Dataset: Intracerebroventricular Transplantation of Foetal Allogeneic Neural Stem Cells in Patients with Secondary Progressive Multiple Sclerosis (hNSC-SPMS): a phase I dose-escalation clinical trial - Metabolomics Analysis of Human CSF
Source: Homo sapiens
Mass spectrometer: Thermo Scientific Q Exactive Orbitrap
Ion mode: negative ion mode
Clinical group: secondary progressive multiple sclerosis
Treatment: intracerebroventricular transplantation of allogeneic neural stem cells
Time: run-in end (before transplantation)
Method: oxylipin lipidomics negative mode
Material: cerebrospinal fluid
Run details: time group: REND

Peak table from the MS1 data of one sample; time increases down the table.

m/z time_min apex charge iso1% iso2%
659.027 4.86 9.0e4 1 66 -
171.102 4.86 6.8e4 - - -
443.349 4.86 5.4e4 - - -
505.052 4.86 9.3e4 - - -
614.076 4.86 7.5e4 - - -
199.170 4.86 4.4e4 - - -
218.982 4.86 4.2e4 - - -
315.058 4.87 2.7e5 - - -
171.027 4.87 6.2e4 - - -
269.034 4.87 5.7e4 - - -
293.180 4.87 5.1e4 - - -
149.071 4.87 4.5e4 - - -
131.034 4.87 4.2e4 - - -
423.074 4.88 1.7e5 1 31 50
593.122 4.88 6.5e4 - - -
162.893 4.88 5.9e4 - - -
168.102 4.88 4.2e4 - - -
178.098 4.88 4.0e4 - - -
227.165 4.88 3.8e4 - - -
243.197 4.88 3.6e4 - - -
181.098 4.88 3.3e4 - - -
182.082 4.88 3.2e4 - - -
112.039 4.88 3.1e4 - - -
163.060 4.88 2.7e4 - - -
229.144 4.88 2.4e4 - - -
124.039 4.88 2.3e4 - - -
299.259 4.88 9.4e4 - - -
398.327 4.88 7.2e4 - - -
249.149 4.88 6.5e4 - - -
257.175 4.88 5.4e4 - - -
141.066 4.88 4.3e4 - - -
586.988 4.88 3.9e4 - - -
465.111 4.88 3.9e4 - - -
173.117 4.88 3.8e4 - - -
167.082 4.88 3.7e4 - - -
289.166 4.88 3.2e4 - - -
379.156 4.88 3.1e4 - - -
208.976 4.88 2.8e4 - - -
161.893 4.88 2.7e4 - - -
163.087 4.88 2.5e4 - - -
584.029 4.88 2.3e4 - - -
300.025 4.89 1.5e5 - - -
160.892 4.89 5.4e4 - - -
411.158 4.89 4.5e4 - - -
429.297 4.89 3.7e4 - - -
226.006 4.89 1.9e5 - - -
337.206 4.89 1.5e5 - - -
511.234 4.89 9.2e4 - - -
185.118 4.89 5.4e4 - - -
226.011 4.89 3.7e4 - - -
730.179 4.89 3.6e4 - - -
425.054 4.89 2.8e4 - - -
111.055 4.89 2.3e4 - - -
483.041 4.90 1.1e5 - - -
485.038 4.90 5.4e4 1 40 -
159.893 4.90 3.9e4 - - -
157.097 4.90 2.9e4 - - -
509.065 4.90 2.3e4 - - -
587.988 4.90 2.3e4 - - -
134.894 4.90 2.0e4 - - -
238.677 4.90 7.5e4 - - -
164.820 4.90 5.5e4 - - -
657.158 4.90 4.5e4 - - -
164.082 4.90 4.1e4 - - -
142.995 4.90 2.2e4 - - -
183.113 4.90 2.1e4 - - -
199.133 4.91 4.8e4 - - -
257.212 4.91 4.1e4 - - -
164.895 4.91 2.7e4 - - -
204.940 4.91 2.7e4 - - -
185.081 4.91 2.6e4 - - -
199.097 4.91 2.4e4 - - -
597.081 4.91 2.1e5 1 54 32
656.160 4.91 6.4e4 - - -
566.347 4.91 6.2e4 1 25 -
164.926 4.91 2.7e4 - - -
144.066 4.91 2.5e4 - - -
134.046 4.91 2.2e4 - - -
253.217 4.91 2.2e4 - - -
157.050 4.91 2.0e4 - - -
407.187 4.92 1.1e5 1 23 -
369.301 4.92 5.9e4 1 28 -
467.123 4.92 5.8e4 - - -
158.892 4.92 2.3e4 - - -
275.150 4.92 2.3e4 - - -
429.285 4.92 2.2e4 - - -
397.158 4.92 2.2e4 - - -
475.175 4.92 2.1e4 - - -
271.013 4.94 5.6e4 - - -
445.317 4.94 4.2e4 - - -
491.090 4.94 3.6e4 - - -
520.385 4.94 2.4e4 - - -
541.036 4.94 2.3e4 - - -
468.124 4.94 2.0e4 - - -
509.101 4.94 3.2e5 1 40 25
499.072 4.94 2.8e5 1 41 53
301.006 4.94 2.7e5 - - -
419.051 4.94 2.1e5 1 32 21
645.066 4.94 2.0e5 1 51 34
441.033 4.94 1.5e5 - - -
343.053 4.94 1.4e5 1 24 -
347.244 4.94 1.4e5 1 19 -
553.127 4.94 1.4e5 1 42 24
228.966 4.94 1.1e5 - - -
635.037 4.94 7.8e4 1 47 68
302.005 4.94 6.1e4 - - -
608.319 4.94 4.3e4 - - -
166.086 4.94 3.4e4 - - -
347.011 4.94 3.3e4 - - -
443.029 4.94 3.1e4 - - -
567.143 4.94 3.1e4 - - -
289.937 4.94 3.1e4 - - -
530.302 4.94 3.0e4 - - -
480.310 4.94 3.0e4 - - -
689.092 4.94 2.8e4 - - -
409.136 4.94 2.3e4 - - -
713.053 4.94 2.1e4 - - -
509.008 4.95 6.2e4 1 37 32
337.215 4.95 3.3e4 - - -
396.312 4.95 3.0e4 - - -
667.047 4.95 2.9e4 - - -
583.029 4.96 7.8e4 1 48 30
647.109 4.96 4.1e4 - - -
649.108 4.96 3.1e4 1 36 -
341.270 4.96 2.4e4 - - -
269.212 4.97 1.3e5 1 16 -
307.195 4.97 5.5e4 - - -
381.232 4.97 5.3e4 - - -
216.124 4.98 3.3e4 - - -
261.135 4.98 2.6e4 - - -
201.113 4.99 2.2e4 - - -
597.081 4.99 2.2e5 1 48 29
643.087 4.99 5.9e4 1 56 36
635.426 4.99 4.9e4 1 54 -
425.258 4.99 4.8e4 - - -
627.496 4.99 3.2e4 - - -
585.449 4.99 3.0e4 - - -
633.058 4.99 2.6e4 - - -
187.133 4.99 2.3e4 - - -
171.019 4.99 2.1e4 - - -
309.084 4.99 2.1e4 - - -
423.074 5.00 1.6e5 1 31 52
472.328 5.00 4.2e4 - - -
731.177 5.00 2.4e4 - - -
469.284 5.00 2.3e4 - - -
499.072 5.01 2.6e5 1 39 59
441.033 5.01 1.9e5 1 32 18
727.443 5.01 4.9e4 - - -
503.067 5.01 2.8e4 - - -
253.075 5.01 2.1e4 - - -
463.096 5.01 3.3e5 1 39 23
419.051 5.01 3.1e5 1 29 15
343.053 5.01 2.2e5 1 22 12
228.966 5.01 1.6e5 - - -
553.127 5.01 1.0e5 1 44 24
271.013 5.01 9.9e4 - - -
224.032 5.01 9.7e4 - - -
302.005 5.01 6.9e4 - - -
347.011 5.01 5.8e4 - - -
303.002 5.01 5.4e4 - - -
526.091 5.01 2.8e4 - - -
303.989 5.01 2.6e4 - - -
389.059 5.01 2.3e4 - - -
146.938 5.01 2.1e4 - - -
544.386 5.02 1.2e5 1 38 -
377.038 5.02 6.5e4 - - -
256.236 5.02 4.6e4 - - -
351.252 5.02 3.9e4 - - -
116.920 5.02 2.6e4 - - -
229.965 5.02 2.5e4 - - -
160.973 5.02 2.1e4 - - -
566.347 5.03 2.8e5 1 33 6
347.244 5.03 1.6e5 1 16 -
283.264 5.03 1.4e5 1 22 -
299.202 5.03 7.4e4 - - -
227.201 5.03 7.1e4 - - -
463.234 5.03 6.3e4 - - -
323.221 5.03 5.2e4 - - -
337.215 5.03 4.6e4 - - -
446.161 5.03 3.9e4 - - -
281.249 5.03 2.8e4 - - -
241.217 5.03 2.2e4 - - -
226.006 5.03 2.3e5 1 10 -
227.004 5.03 1.6e5 - - -
451.059 5.03 4.3e4 - - -
634.334 5.03 3.5e4 - - -
316.948 5.03 3.2e4 - - -
208.976 5.03 3.0e4 - - -
452.279 5.03 2.8e4 - - -
486.038 5.03 2.6e4 - - -
165.018 5.03 2.2e4 - - -
127.086 5.03 2.2e4 - - -
647.110 5.04 2.9e5 1 53 66
593.454 5.04 8.5e4 1 36 -
307.047 5.04 8.2e4 - - -
613.075 5.04 7.3e4 1 48 36
653.407 5.04 7.3e4 1 47 -
484.041 5.04 6.1e4 - - -
674.129 5.04 4.0e4 1 59 -
291.016 5.04 3.6e4 - - -
233.028 5.04 3.6e4 - - -
159.009 5.04 3.6e4 - - -
127.037 5.04 2.9e4 - - -
108.044 5.04 2.7e4 - - -
356.187 5.04 2.3e4 - - -
701.166 5.04 2.2e4 - - -
432.033 5.04 2.2e4 - - -
509.101 5.04 1.4e5 1 41 -
222.679 5.04 4.4e4 - - -
429.286 5.04 2.7e4 - - -
238.672 5.04 2.6e4 - - -
611.133 5.04 2.4e4 - - -
659.081 5.04 2.1e4 - - -
523.062 5.05 2.9e5 1 44 35
569.068 5.05 1.4e5 1 45 33
433.012 5.05 5.8e4 1 37 19
451.023 5.05 2.5e4 - - -
375.025 5.06 6.7e4 - - -
559.039 5.06 5.1e4 1 46 57
342.265 5.06 2.7e4 - - -
483.041 5.08 1.5e5 - - -
485.038 5.08 9.2e4 - - -
507.031 5.08 7.4e4 - - -
537.096 5.08 7.0e4 1 36 -
551.112 5.08 2.7e4 - - -
133.040 5.08 2.5e4 - - -
367.245 5.08 2.2e4 - - -
137.071 5.08 4.8e4 - - -
502.375 5.08 4.1e4 - - -
107.024 5.08 2.7e4 - - -
135.055 5.08 2.1e4 - - -
597.081 5.10 1.1e5 1 45 -
531.318 5.10 8.0e4 1 31 -
653.087 5.10 9.5e4 1 54 34
223.378 5.10 3.3e4 - - -
537.078 5.10 2.9e4 - - -
533.005 5.10 2.8e4 - - -
643.016 5.10 2.6e4 - - -
222.683 5.10 2.2e4 - - -
453.037 5.11 3.1e5 1 23 -
539.094 5.11 2.3e5 1 40 26
347.011 5.11 2.2e5 1 22 20
671.100 5.11 2.1e5 1 64 44
602.089 5.11 1.8e5 1 45 31
350.970 5.11 1.5e5 1 26 19
274.972 5.11 1.5e5 - - -
465.056 5.11 1.4e5 1 38 60
699.077 5.11 1.3e5 1 66 -
491.091 5.11 1.1e5 1 36 -
305.964 5.11 1.1e5 - - -
731.067 5.11 9.3e4 1 66 62
623.126 5.11 7.5e4 1 41 31
561.057 5.11 7.4e4 1 41 -
306.961 5.11 7.0e4 - - -
643.141 5.11 6.8e4 - - -
627.109 5.11 6.6e4 1 59 -
581.048 5.11 5.6e4 1 55 34
564.345 5.11 4.8e4 - - -
589.070 5.11 4.3e4 1 46 46
641.017 5.11 4.3e4 - - -
317.019 5.11 4.2e4 - - -
643.059 5.11 3.5e4 1 50 -
702.075 5.11 3.3e4 1 44 -
478.294 5.11 3.1e4 - - -
642.018 5.11 3.0e4 - - -
615.110 5.11 2.9e4 - - -
490.999 5.11 2.9e4 1 52 -
389.059 5.11 2.8e4 - - -
645.139 5.11 2.5e4 - - -
563.036 5.11 2.5e4 - - -
234.921 5.11 2.4e4 - - -
416.980 5.11 2.2e4 - - -
471.025 5.11 2.2e4 - - -
112.984 5.11 2.6e5 - - -
232.924 5.11 2.2e5 - - -
645.066 5.11 1.7e5 1 55 42
418.959 5.11 1.4e5 1 31 20
507.002 5.11 1.2e5 1 41 -
667.049 5.11 1.2e5 1 53 39
393.017 5.11 7.9e4 - - -
143.045 5.11 4.9e4 - - -
233.924 5.11 4.1e4 - - -
539.012 5.11 3.7e4 1 41 -
525.043 5.11 3.2e4 - - -
317.054 5.11 3.2e4 - - -
713.054 5.11 2.4e4 1 69 -
639.127 5.11 2.2e4 - - -
700.983 5.11 2.2e4 - - -
275.971 5.11 2.1e4 - - -
701.428 5.12 8.4e4 1 50 -
527.021 5.12 4.6e4 1 46 -
691.399 5.12 4.4e4 1 44 26
316.057 5.12 4.0e4 - - -
624.109 5.12 2.9e4 - - -
576.997 5.12 2.5e4 - - -
320.977 5.12 2.2e4 - - -
635.037 5.12 2.1e5 1 56 71
315.058 5.12 2.0e5 - - -
647.110 5.12 1.5e5 1 59 64
725.324 5.12 6.5e4 1 42 -
701.075 5.12 5.1e4 - - -
611.134 5.12 4.3e4 1 38 -
701.166 5.12 4.1e4 1 63 55
644.142 5.12 3.9e4 - - -
698.287 5.12 3.7e4 - - -
638.126 5.12 3.1e4 - - -
468.054 5.12 2.9e4 - - -
689.093 5.12 2.9e4 - - -
342.960 5.12 2.7e4 - - -
659.028 5.13 1.4e5 1 54 45
759.044 5.13 2.3e4 - - -
373.063 5.14 1.4e5 - - -
415.147 5.14 3.5e4 - - -
583.257 5.15 1.6e5 1 34 -
369.141 5.15 7.4e4 1 30 -
333.138 5.15 6.9e4 - - -
257.212 5.15 2.3e4 - - -
605.239 5.15 2.0e4 - - -
505.302 5.16 2.1e4 - - -
351.221 5.16 2.4e4 - - -
363.222 5.17 6.5e4 - - -
613.076 5.17 6.1e4 1 61 40
553.037 5.17 3.4e4 1 41 -
249.978 5.18 2.7e4 - - -
449.313 5.18 2.2e4 - - -
677.412 5.18 2.0e4 - - -
573.091 5.18 5.6e4 - - -
431.124 5.18 5.3e4 1 28 -
519.104 5.18 2.8e4 - - -
353.216 5.18 2.7e4 - - -
597.081 5.19 2.0e5 1 55 39
633.058 5.19 3.6e4 1 54 68
477.370 5.19 3.2e4 - - -
271.228 5.20 9.9e4 1 17 -
643.087 5.20 8.5e4 1 49 34
559.039 5.20 7.1e4 1 47 57
433.011 5.20 5.7e4 1 27 -
569.068 5.20 5.0e4 1 47 -
451.023 5.20 2.5e4 - - -
591.050 5.20 2.1e4 - - -
355.286 5.20 2.4e4 - - -
531.318 5.21 6.2e4 1 30 -
434.305 5.21 2.5e4 - - -
733.138 5.22 1.2e5 1 72 49
723.109 5.22 4.3e4 1 49 58
233.028 5.23 2.0e4 - - -
321.211 5.24 7.6e4 1 18 -
300.026 5.25 2.3e5 - - -
657.161 5.25 2.4e4 - - -
573.091 5.25 9.4e4 1 53 60
685.418 5.25 3.2e4 - - -
519.103 5.27 1.4e5 - - -
639.183 5.28 1.0e5 - - -
136.047 5.28 2.7e5 - - -
103.039 5.28 1.4e5 - - -
159.975 5.28 1.3e5 - - -
598.130 5.28 1.3e5 - - -
130.040 5.28 1.1e5 - - -
121.028 5.28 8.9e4 - - -
422.191 5.29 1.7e5 - - -
167.019 5.29 1.6e5 - - -
150.988 5.29 1.3e5 - - -
129.054 5.29 1.2e5 - - -
126.055 5.29 1.0e5 - - -
301.005 5.29 9.3e4 - - -
221.049 5.29 2.5e5 - - -
301.041 5.29 2.5e5 - - -
223.677 5.29 1.8e5 - - -
222.334 5.29 1.4e5 - - -
165.261 5.29 1.3e5 - - -
243.035 5.29 1.3e5 - - -
312.172 5.29 1.2e5 - - -
238.290 5.29 1.1e5 - - -
133.068 5.29 9.6e4 - - -
224.672 5.29 8.5e4 - - -
101.932 5.29 6.4e4 - - -
287.062 5.30 1.7e5 - - -
164.818 5.30 1.5e5 - - -
239.670 5.30 1.5e5 - - -
475.364 5.30 1.1e5 - - -
240.665 5.30 8.6e4 - - -
627.166 5.30 1.9e5 - - -
449.312 5.30 1.4e5 - - -
239.833 5.30 1.1e5 - - -
171.027 5.30 6.9e4 - - -
599.115 5.31 1.3e5 - - -
242.039 5.31 1.3e5 - - -
387.097 5.31 8.9e4 - - -
509.064 5.31 2.9e5 - - -
391.019 5.31 1.9e5 - - -
510.065 5.31 1.7e5 - - -
139.006 5.31 1.3e5 - - -
222.933 5.31 1.1e5 - - -
593.083 5.31 8.4e4 - - -
248.960 5.31 7.7e4 - - -
567.089 5.32 3.0e5 1 58 -
553.110 5.32 2.1e5 - - -
494.071 5.32 5.5e4 - - -
377.003 5.32 9.2e4 - - -
577.068 5.32 6.6e4 - - -
